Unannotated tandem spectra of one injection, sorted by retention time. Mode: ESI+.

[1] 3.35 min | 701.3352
Ion m/z: 86.0969, 231.0968, 232.1039, 241.0813, 259.0921, 326.1707, 354.1646, 372.1776, 373.1768, 471.2441
Height: 0.17, 0.93, 0.14, 0.21, 1.00, 0.12, 0.20, 0.51, 0.17, 0.16

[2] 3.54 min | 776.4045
Ion m/z: 215.1393, 229.1197, 243.1344, 316.1517, 324.1916, 342.2028, 471.2444, 540.2654, 558.2763, 653.3514
Height: 0.73, 0.50, 1.00, 0.30, 0.40, 0.43, 0.27, 0.40, 0.33, 0.26

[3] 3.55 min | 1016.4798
Ion m/z: 259.0898, 300.1203, 372.1765, 399.1904, 471.2476, 546.2408, 547.2449, 548.2441, 645.3145, 1016.4785
Height: 0.08, 0.04, 0.14, 0.05, 0.08, 1.00, 0.29, 0.05, 0.06, 0.17

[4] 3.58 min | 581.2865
Ion m/z: 70.0656, 173.1286, 201.1230, 209.0791, 213.0867, 226.0792, 230.1135, 231.1171, 295.1141, 323.1451
Height: 0.11, 0.26, 0.12, 0.13, 0.16, 0.12, 1.00, 0.15, 0.16, 0.10

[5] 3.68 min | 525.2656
Ion m/z: 223.1079, 237.1100, 267.1222, 267.1568, 279.1223, 295.1520, 306.1438, 353.1350, 412.1824, 525.2666
Height: 0.15, 0.12, 0.17, 0.29, 0.19, 0.13, 0.18, 0.13, 0.35, 1.00

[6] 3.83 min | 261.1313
Ion m/z: 109.0653, 109.1037, 123.0806, 124.9909, 130.9984, 157.0110, 163.0389, 175.0281, 259.1155, 261.1306
Height: 0.10, 0.06, 0.11, 0.06, 0.08, 0.06, 0.06, 0.06, 0.18, 1.00

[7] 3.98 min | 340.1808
Ion m/z: 97.0636, 111.0817, 139.0061, 163.0779, 181.0877, 183.0636, 209.0806, 245.0648, 250.1067, 261.0422
Height: 0.52, 0.45, 0.69, 0.53, 0.73, 1.00, 0.81, 0.39, 0.36, 0.39

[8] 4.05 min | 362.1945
Ion m/z: 89.0624, 105.0711, 157.0191, 185.0707, 197.0759, 205.1318, 229.0721, 245.0688, 359.6855, 362.1938
Height: 0.31, 0.24, 0.42, 0.29, 0.24, 0.30, 0.28, 0.28, 0.32, 1.00

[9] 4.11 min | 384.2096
Ion m/z: 121.1040, 123.0812, 157.0159, 209.0522, 209.0843, 211.0993, 221.1132, 237.1152, 258.1401, 384.2076
Height: 0.08, 0.10, 0.08, 0.09, 0.07, 0.09, 0.08, 0.10, 0.29, 1.00

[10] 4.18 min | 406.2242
Ion m/z: 89.0614, 160.9945, 179.0049, 233.0814, 234.0835, 237.1112, 251.0880, 267.0574, 403.7145, 406.2265
Height: 0.11, 0.11, 0.14, 0.69, 0.16, 0.15, 0.14, 0.13, 0.11, 1.00

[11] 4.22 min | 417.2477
Ion m/z: 89.0616, 102.0692, 123.0439, 131.0704, 133.0879, 144.0805, 177.1152, 233.0830, 255.1237, 376.2082
Height: 0.93, 0.10, 0.16, 0.13, 1.00, 0.08, 0.45, 0.35, 0.12, 0.08

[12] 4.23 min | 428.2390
Ion m/z: 89.0617, 133.0879, 177.1176, 207.0601, 218.1031, 223.1028, 277.0999, 425.2322, 425.7302, 428.2383
Height: 0.04, 0.09, 0.03, 0.03, 0.03, 0.03, 0.03, 0.09, 0.08, 1.00

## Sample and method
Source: Homo sapiens
MS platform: maXis
Run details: extract: 90% ethanol, resuspended in 50% methanol; method: C18 RP-UHPLC, positive ESI, Bruker maXis Impact HD; material: feces (swab extract)
Project: feeding study
Repository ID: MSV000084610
